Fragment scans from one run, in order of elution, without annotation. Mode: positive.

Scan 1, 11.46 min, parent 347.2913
78.1914 4
116.2082 5
117.3629 4
120.1633 4
139.0421 5
193.2569 5
347.2922 100

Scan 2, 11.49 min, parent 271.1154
89.0576 2
124.0867 12
135.0027 57
148.0864 10
149.0709 5
162.9979 11
184.8887 12
213.1136 4
225.1091 5
227.1177 3
230.1405 72
231.1236 35
254.1384 3
254.2477 19
271.1149 100

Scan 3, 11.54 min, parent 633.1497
90.9766 38
96.9579 3
107.9669 4
158.9640 41
168.9508 3
226.9317 5
226.9519 57
371.1622 4
433.9582 4
633.1504 100

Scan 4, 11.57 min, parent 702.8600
87.0440 7
90.9767 39
158.9642 56
226.9517 100
227.9550 3
294.9380 5
362.9269 21
430.9151 7

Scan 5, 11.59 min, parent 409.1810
80.9480 2
89.0422 2
90.9766 7
116.0528 79
117.0560 4
128.1433 2
156.1382 3
172.1154 100
173.1187 17
204.0874 22
329.1555 2

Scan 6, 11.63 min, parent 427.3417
80.9479 3
90.9767 9
107.9667 6
184.8894 2
209.7639 2
245.8606 1
308.0242 2
373.1005 2
386.1841 2
408.3597 2
427.3464 100

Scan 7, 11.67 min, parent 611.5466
77.0211 1
85.1016 2
89.0595 4
128.9540 1
131.0969 2
187.8389 2
281.2965 2
282.2783 3
283.2836 2
309.3270 2
310.3098 3
311.3127 3
566.5736 2
611.5486 100

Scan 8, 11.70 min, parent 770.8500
90.9766 35
158.9642 47
210.1853 36
211.1885 6
226.9517 100
227.2124 7
227.9554 4
294.9392 5
362.9266 25
430.9136 11
489.4448 4

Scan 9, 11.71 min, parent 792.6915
80.9480 2
90.9766 6
91.9273 1
130.1593 9
158.9641 7
216.9213 7
226.9513 9
332.1764 1
419.9795 1
511.4230 22
512.4285 6
513.4399 22
514.4452 7
749.4362 1
775.6317 2
792.6957 100

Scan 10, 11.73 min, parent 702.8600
87.0442 5
90.9767 45
158.9642 50
226.9516 100
227.9556 5
294.9372 4
362.9268 21
430.9138 5

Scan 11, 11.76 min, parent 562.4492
90.9766 31
130.9056 2
158.9643 15
162.2058 3
162.9986 3
226.9521 5
320.2176 4
418.2814 2
427.2105 12
472.4882 3
562.4428 100

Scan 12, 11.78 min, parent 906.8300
90.9767 29
91.0575 14
91.9264 4
158.9643 38
167.0557 9
225.0430 7
226.9517 100
239.0942 13
285.0089 3
294.9390 2
299.0605 14
355.0712 14
356.0714 2
359.0292 15
360.0304 3
362.9260 25
429.0888 9
430.9141 24
569.5008 11
570.5002 2
906.8375 47

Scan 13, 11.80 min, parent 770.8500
90.9767 37
158.9642 55
210.1853 19
211.1880 3
226.9517 100
227.2114 5
227.9552 4
294.9381 5
362.9260 25
430.9141 13

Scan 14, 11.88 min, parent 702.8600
87.0443 3
90.9767 35
158.9641 51
226.9516 100
227.9551 4
294.9383 5
362.9265 20
430.9145 5
613.5629 2
669.4284 4
669.9348 4

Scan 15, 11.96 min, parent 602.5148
88.8888 1
97.1031 1
152.1436 1
220.8690 1
226.9517 2
320.2557 37
321.2591 7
483.3633 10
557.4991 5
602.5148 100

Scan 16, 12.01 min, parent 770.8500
90.9766 33
158.9642 42
226.9517 100
227.9554 3
294.9388 5
362.9262 25
430.9139 12

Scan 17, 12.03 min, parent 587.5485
80.9480 2
81.0313 2
87.0441 10
90.9768 3
117.0907 2
158.9651 1
162.9980 2
216.9229 2
226.9518 2
230.9849 1
283.2637 1
298.9731 1
385.1780 1
453.1702 1
587.5488 100

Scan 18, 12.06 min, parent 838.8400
87.0442 8
90.9766 27
158.9641 44
226.9516 100
227.9554 3
294.9381 6
362.9265 25
430.9137 18

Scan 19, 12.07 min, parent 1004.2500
78.9031 5
90.9768 12
91.0578 8
158.9637 8
226.9514 24
268.0207 5
270.9532 5
363.9468 6
391.1038 5
527.0714 5
580.2768 6
810.0903 6
982.5546 7
1004.2437 100

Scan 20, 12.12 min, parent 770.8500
90.9767 39
158.9642 50
226.9516 100
227.9545 4
294.9371 4
362.9266 22
430.9139 12

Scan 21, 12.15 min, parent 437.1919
80.9481 17
87.9775 3
89.0595 3
90.9766 12
107.9665 11
133.0860 4
147.0140 5
158.9640 5
216.9225 14
226.9508 3
233.0255 10
437.1929 100

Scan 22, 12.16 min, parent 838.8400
87.0442 4
90.9766 24
158.9641 41
226.9516 100
227.9552 5
294.9381 5
362.9264 25
430.9136 21

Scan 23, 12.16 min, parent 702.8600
87.0441 4
90.9766 40
158.9642 53
226.9517 100
227.9549 4
294.9388 5
362.9265 19
430.9142 4

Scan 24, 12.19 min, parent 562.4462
89.0602 3
90.9766 30
158.9640 18
226.9520 5
274.2110 3
340.1259 3
562.4474 100

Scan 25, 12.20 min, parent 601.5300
87.0438 3
90.9766 4
107.9669 2
129.9875 3
158.9646 5
162.9982 10
179.8736 3
226.9518 5
243.9407 5
320.2563 21
337.6870 3
459.2154 3
601.5314 100

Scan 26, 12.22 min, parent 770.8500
90.9766 34
158.9642 43
226.9516 100
227.9543 4
294.9377 4
362.9269 25
430.9138 12

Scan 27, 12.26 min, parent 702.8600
87.0443 4
90.9767 43
158.9642 53
226.9517 100
227.9547 4
294.9378 5
362.9268 18
430.9138 4

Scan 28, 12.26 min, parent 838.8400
87.0442 5
90.9767 28
158.9641 42
226.9516 100
227.9550 5
294.9384 6
362.9263 31
430.9141 24
498.9018 2

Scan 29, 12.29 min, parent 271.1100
90.9767 7
91.9251 3
100.1091 3
124.0867 6
135.0027 100
136.0057 4
148.0867 4
149.0710 3
162.9976 19
189.1137 4
225.1087 6
230.1399 75
231.1234 31
254.2474 18

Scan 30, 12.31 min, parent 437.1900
80.9481 18
87.9768 2
89.0597 5
90.9766 10
91.9238 2
91.9285 3
104.0081 5
107.9668 11
121.0235 2
133.0862 4
147.0030 2
147.0141 9
158.9643 4
216.9224 15
226.9519 3
233.0265 4
242.1856 2
437.1929 100

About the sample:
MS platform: Q Exactive
Method: positive mode
Run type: blank
Data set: Marine DOM Hawaii K-Bay Survey
Tags: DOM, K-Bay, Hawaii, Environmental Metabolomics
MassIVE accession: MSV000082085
